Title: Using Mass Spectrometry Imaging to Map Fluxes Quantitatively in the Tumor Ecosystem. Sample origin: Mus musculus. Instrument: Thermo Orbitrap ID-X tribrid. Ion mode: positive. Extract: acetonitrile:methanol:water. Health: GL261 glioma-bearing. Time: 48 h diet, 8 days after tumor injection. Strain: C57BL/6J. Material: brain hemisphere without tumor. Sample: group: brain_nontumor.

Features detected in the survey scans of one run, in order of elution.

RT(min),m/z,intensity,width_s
4.12,138.030,9.6e3,9
4.12,137.036,8.4e3,11
4.12,151.096,4.4e3,24
4.12,109.101,3.0e3,26
4.15,327.141,4.5e4,13
4.15,130.050,2.5e4,9
4.15,291.064,1.7e4,7
4.15,116.070,1.4e4,9
4.15,719.119,1.2e4,13
4.15,158.154,1.0e4,13
4.15,641.143,1.0e4,9
4.15,197.053,9.7e3,7
4.15,502.157,6.8e3,18
4.15,194.117,6.0e3,61
4.15,349.028,5.5e3,16
4.15,136.037,5.3e3,11
4.15,439.193,5.2e3,15
4.15,191.110,5.2e3,20
4.15,163.133,4.5e3,36
4.15,198.123,4.3e3,11
4.18,537.156,3.8e4,9
4.18,307.044,3.3e4,16
4.18,123.055,2.5e4,13
4.18,173.476,2.2e4,28
4.18,175.071,1.9e4,13
4.18,112.050,1.5e4,20
4.18,270.085,1.4e4,15
4.18,94.040,1.3e4,11
4.18,373.062,1.2e4,9
4.18,84.044,1.2e4,9
4.18,186.112,1.0e4,11
4.18,430.157,8.6e3,7
4.18,100.076,8.4e3,63
4.18,137.029,7.3e3,7
4.18,137.086,4.7e3,7
4.18,87.044,3.9e3,26
4.18,80.037,3.9e3,15
4.21,480.176,1.7e4,16
4.21,172.116,8.4e3,30
4.21,103.131,3.8e3,21
4.24,230.248,3.5e3,6
4.27,138.054,2.3e4,11
4.27,106.052,1.1e4,20
4.27,132.056,9.7e3,11
4.27,400.183,9.3e3,13
4.27,261.144,9.1e3,13
4.27,651.567,6.0e3,40
4.27,266.102,5.3e3,9
4.27,90.055,4.9e3,7
4.27,762.595,4.9e3,21
4.27,218.113,4.3e3,8
4.27,193.133,3.2e3,11
4.27,80.024,3.0e3,15
4.27,113.060,2.2e3,15
4.30,130.159,2.4e4,77
4.30,173.092,1.2e4,9
4.30,164.092,8.8e3,15
4.30,218.139,8.0e3,13
4.30,90.021,6.2e3,38
4.30,113.035,5.3e3,11
4.30,97.076,3.9e3,60
4.30,200.103,3.5e3,9
4.33,133.105,3.8e4,11
4.33,104.037,3.5e4,137
4.33,121.966,1.8e4,9
4.33,121.086,1.4e4,32
4.33,179.049,1.2e4,11
4.33,90.091,1.2e4,20
4.33,133.063,9.3e3,15
4.33,248.145,9.2e3,15
4.33,139.058,8.6e3,8
4.33,220.081,7.5e3,27
4.33,69.070,6.7e3,10
4.33,111.055,5.3e3,8
4.33,206.102,5.3e3,9
4.33,551.632,4.9e3,46
4.33,99.055,4.7e3,43
4.33,207.098,4.3e3,10
4.33,132.077,4.0e3,11
4.33,154.086,3.9e3,8
4.33,732.553,3.7e3,10
4.33,189.087,3.6e3,67
4.33,154.123,3.4e3,37
4.33,132.065,3.1e3,23
4.33,77.013,2.5e3,13
4.33,127.087,2.5e3,46
4.33,141.066,2.4e3,23
4.33,195.088,2.3e3,23
4.36,152.057,9.7e3,11
4.36,86.060,9.6e3,15
4.36,133.030,7.0e3,8
4.36,401.251,5.5e3,10
4.36,192.050,5.4e3,22
4.36,295.129,5.2e3,11
4.36,152.082,2.8e3,63
4.40,190.107,4.1e4,50
4.40,151.061,2.3e4,8
4.40,104.052,1.1e4,8
4.40,213.123,1.0e4,53
4.40,119.016,8.1e3,6
4.40,183.043,5.6e3,12
4.40,90.055,5.2e3,12
4.40,776.559,4.9e3,23
4.40,388.129,4.8e3,10
4.40,125.107,3.7e3,30
4.40,403.232,3.1e3,52
4.40,94.065,2.8e3,31
4.40,128.076,2.5e3,23
4.43,138.053,4.5e4,10
4.43,102.055,1.5e4,10
4.43,134.035,1.2e4,8
4.43,145.134,1.0e4,19
4.43,176.128,9.2e3,12
4.43,123.080,9.1e3,29
4.43,120.081,5.8e3,17
4.43,260.092,4.8e3,10
4.43,227.114,4.7e3,12
4.43,75.010,3.5e3,21
4.43,332.185,3.3e3,40
4.43,160.096,3.2e3,27
4.43,117.032,3.2e3,29
4.43,113.107,2.9e3,25
4.43,131.048,2.7e3,33
4.43,172.097,2.7e3,50
4.43,129.102,2.6e3,12
4.43,162.112,2.5e3,13
4.43,128.107,2.2e3,17
4.43,614.181,2.2e3,13
4.43,172.133,2.2e3,25
4.46,81.044,3.2e4,8
4.46,91.028,2.5e4,8
4.46,119.016,2.0e4,10
4.46,104.070,1.9e4,15
4.46,93.045,1.1e4,17
4.46,87.026,7.1e3,8
4.46,80.045,6.5e3,45
4.46,118.123,5.7e3,29
4.46,107.060,4.8e3,19
4.46,783.572,3.7e3,29
4.46,115.050,3.2e3,14
4.46,74.060,2.7e3,15
4.46,252.109,2.7e3,46
4.46,435.208,2.3e3,10
4.46,211.980,2.2e3,8
4.49,112.050,4.5e4,8
4.49,80.049,3.6e4,63
4.49,144.980,3.0e4,12
4.49,171.110,1.6e4,15
4.49,114.091,1.6e4,31
4.49,188.068,1.5e4,21
4.49,90.091,1.1e4,23
4.49,253.082,1.1e4,12
4.49,89.060,8.5e3,19
4.49,158.154,7.6e3,17
4.49,100.076,7.4e3,27
4.49,74.096,6.4e3,23
4.49,228.036,6.0e3,10
4.49,144.065,4.7e3,15
4.49,765.228,4.7e3,10
4.49,151.055,4.6e3,12
4.49,96.044,4.3e3,41
4.49,194.022,3.4e3,10
4.49,188.092,2.9e3,31
4.53,203.103,2.0e4,12
4.53,224.113,1.9e4,14
4.53,166.086,1.6e4,10
4.53,123.964,1.0e4,15
4.53,222.097,5.0e3,15
4.53,120.065,4.7e3,15
4.53,108.068,4.1e3,21
4.53,177.087,3.8e3,10
4.53,93.034,3.8e3,31
4.53,416.028,3.6e3,60
4.53,494.005,3.2e3,56
4.53,198.149,3.2e3,60
4.53,239.149,2.7e3,60
4.53,837.546,2.5e3,21
4.53,536.165,2.3e3,35
4.56,115.050,8.9e3,10
4.56,254.080,7.9e3,12
4.56,176.971,5.7e3,17
4.56,88.076,5.6e3,55
4.56,199.180,5.0e3,17
4.56,237.054,3.7e3,10
4.59,123.055,4.6e4,69
4.59,204.087,1.7e4,27
4.59,166.086,1.7e4,8
4.59,127.071,1.4e4,23
4.59,95.060,1.3e4,27
4.59,129.102,1.1e4,10
4.59,159.091,1.0e4,8
4.59,95.024,9.4e3,8
4.59,205.126,9.3e3,10
4.59,116.071,9.0e3,29
4.59,186.076,8.3e3,14
4.59,132.080,7.5e3,6
4.59,162.076,6.7e3,6
4.59,90.055,6.3e3,13
4.59,152.071,5.4e3,17
4.59,512.174,5.2e3,10
4.59,147.984,3.9e3,17
4.59,168.069,3.5e3,37
4.59,100.112,3.4e3,21
4.59,113.071,3.3e3,37
4.59,138.066,3.2e3,42
4.59,532.384,2.6e3,31
4.59,183.102,2.6e3,52
4.59,786.600,2.3e3,23
4.59,329.182,2.2e3,37
4.62,244.129,2.4e4,13
4.62,113.047,1.1e4,8
4.62,244.087,8.2e3,13
4.62,103.956,7.4e3,15
4.62,116.037,5.0e3,29
4.62,120.081,4.9e3,12
4.62,99.055,4.5e3,10
4.62,206.154,4.3e3,37
4.62,191.111,4.0e3,25
4.62,110.060,3.9e3,13
4.62,348.066,3.2e3,10
4.62,168.065,3.1e3,33
4.62,231.047,3.0e3,42
4.62,80.037,2.9e3,17
4.62,488.358,2.8e3,25
4.62,134.081,2.8e3,41
4.62,194.102,2.5e3,23
4.62,228.123,2.5e3,35
4.65,144.081,4.5e4,12
4.65,245.161,3.0e4,12
4.65,95.024,2.6e4,8
4.65,116.143,2.4e4,31
4.65,170.060,1.8e4,14
4.65,455.181,1.8e4,12
4.65,132.081,1.7e4,10
4.65,146.058,1.3e4,12
4.65,118.064,1.2e4,12
4.65,189.071,1.1e4,14
4.65,430.157,1.1e4,10
4.65,94.040,1.1e4,12
4.65,172.116,1.0e4,17
4.65,91.054,9.4e3,17
4.65,125.107,5.4e3,27
4.65,130.065,5.3e3,10
4.65,194.117,4.4e3,23
4.65,448.026,3.2e3,12
4.65,189.067,3.1e3,14
4.65,78.008,2.5e3,37
4.65,135.066,2.4e3,12
4.65,214.144,2.2e3,37
4.69,159.092,2.3e4,10
4.69,205.093,1.1e4,14
4.69,117.057,6.2e3,14
4.69,282.049,6.0e3,10
4.69,160.076,5.4e3,10
4.69,186.076,5.1e3,16
4.69,144.079,5.0e3,17
4.69,115.054,4.5e3,12
4.69,153.041,4.3e3,10
4.69,142.065,3.9e3,10
4.69,245.090,3.4e3,10
4.69,77.026,2.3e3,35
4.72,86.060,1.1e4,17
4.72,83.060,8.7e3,19
4.72,93.045,6.5e3,8
4.72,290.160,5.4e3,21
4.72,176.092,3.5e3,54
4.72,188.062,3.5e3,10
4.72,154.061,3.4e3,48
4.72,204.134,3.1e3,8
4.72,105.070,3.1e3,39
4.72,147.080,2.3e3,25
4.75,378.133,1.3e4,10
4.75,166.071,1.1e4,19
4.75,133.063,9.4e3,46
4.75,72.081,7.2e3,14
4.75,105.074,5.6e3,17
4.75,205.118,4.1e3,12
4.75,470.937,3.5e3,60
4.75,262.128,3.1e3,27
4.75,124.039,3.1e3,15
4.75,444.405,3.0e3,64
4.75,471.934,2.4e3,33
4.78,244.079,1.5e4,25
4.78,148.097,1.5e4,8
4.78,457.112,1.2e4,12
4.78,152.057,1.1e4,17
4.78,86.096,7.8e3,10
4.78,218.102,7.6e3,12
4.78,130.050,6.7e3,12
4.78,131.118,6.2e3,29
4.78,120.066,5.9e3,17
4.78,126.055,5.4e3,39
4.78,152.070,5.4e3,12
4.78,84.044,5.3e3,17
4.78,240.084,5.2e3,10
4.78,243.109,4.4e3,12
4.78,105.954,4.0e3,27
4.78,90.055,4.0e3,25
4.78,74.060,3.7e3,21
4.78,373.950,3.1e3,19
4.78,97.065,2.9e3,31
4.78,161.092,2.6e3,42
4.78,149.060,2.2e3,27
4.82,88.112,2.3e4,71
4.82,93.045,1.2e4,19
4.82,106.053,1.1e4,17
4.82,84.081,9.5e3,8
4.82,88.076,7.7e3,19
4.82,123.080,7.2e3,14
4.82,139.050,4.9e3,17
4.82,451.928,4.7e3,46
4.82,129.102,3.7e3,12
4.82,100.112,3.2e3,10
4.82,154.086,3.1e3,21
4.82,468.941,2.8e3,41
4.82,299.110,2.7e3,8
4.82,178.107,2.6e3,8
4.82,732.553,2.6e3,8
4.82,314.915,2.6e3,37
4.82,150.091,2.4e3,50
4.85,166.072,4.1e4,12
4.85,257.074,7.1e3,12
4.85,366.133,3.8e3,12
4.88,160.096,1.2e4,14
4.88,176.971,7.5e3,19
4.91,203.139,3.0e4,12
4.91,130.085,1.9e4,16
4.91,84.081,1.7e4,10
4.91,198.089,9.1e3,25
4.91,103.075,6.7e3,16
4.91,163.053,6.3e3,6
4.91,217.155,6.0e3,8
4.91,99.055,5.4e3,14
4.91,86.096,4.8e3,23
4.91,552.871,4.7e3,37
4.91,147.984,4.6e3,19
4.91,196.097,3.5e3,12
4.91,108.068,3.3e3,16
4.91,290.269,2.7e3,58
4.91,195.088,2.6e3,27
4.91,97.065,2.5e3,27
4.91,215.094,2.3e3,52
4.94,79.041,4.8e4,10
4.94,70.065,1.5e4,8
4.94,114.091,1.3e4,19
4.94,367.143,1.1e4,12
4.94,203.102,6.0e3,12
4.94,203.136,4.9e3,14
4.94,551.980,4.9e3,8
4.94,230.113,4.3e3,10
4.94,214.099,4.3e3,48
4.94,151.096,4.2e3,8
4.94,356.218,3.8e3,10
4.94,215.139,3.7e3,23
4.94,394.207,3.5e3,10
4.94,488.358,2.2e3,25
4.94,104.107,2.2e3,21
4.94,445.164,2.2e3,19
4.98,144.980,4.0e4,12
4.98,160.097,3.3e4,10
4.98,244.094,2.3e4,10
4.98,163.054,1.9e4,12
4.98,240.109,1.3e4,12
4.98,111.055,5.6e3,12
4.98,357.009,2.9e3,10
4.98,261.058,2.7e3,10
4.98,192.123,2.5e3,12
4.98,79.029,2.5e3,23
5.01,786.164,3.1e4,12
5.01,144.984,8.1e3,14
5.01,74.096,7.1e3,29
5.01,123.080,6.9e3,8
5.01,808.147,4.3e3,10
5.01,91.054,4.1e3,8
5.01,117.067,3.6e3,10
5.01,216.123,3.0e3,13
5.04,194.048,8.4e3,12
5.04,141.999,6.3e3,10
5.04,456.883,5.7e3,33
5.04,125.107,4.9e3,21
5.04,98.060,3.2e3,27
5.04,71.068,3.0e3,15
5.04,146.092,2.6e3,17
5.04,176.128,2.3e3,14
5.07,219.019,9.8e3,13
5.07,231.134,9.6e3,6
5.07,327.159,9.1e3,12
5.07,105.954,6.2e3,13
5.07,118.123,5.3e3,23
5.07,534.860,4.8e3,33
5.07,221.017,4.7e3,11
5.07,160.034,4.5e3,8
5.07,234.108,3.3e3,15
5.07,192.138,3.2e3,12
5.07,145.979,2.7e3,13
5.11,173.478,2.1e4,23
5.11,117.068,1.2e4,8
5.11,362.121,1.1e4,8
5.11,430.157,8.6e3,13
5.11,116.066,7.7e3,13
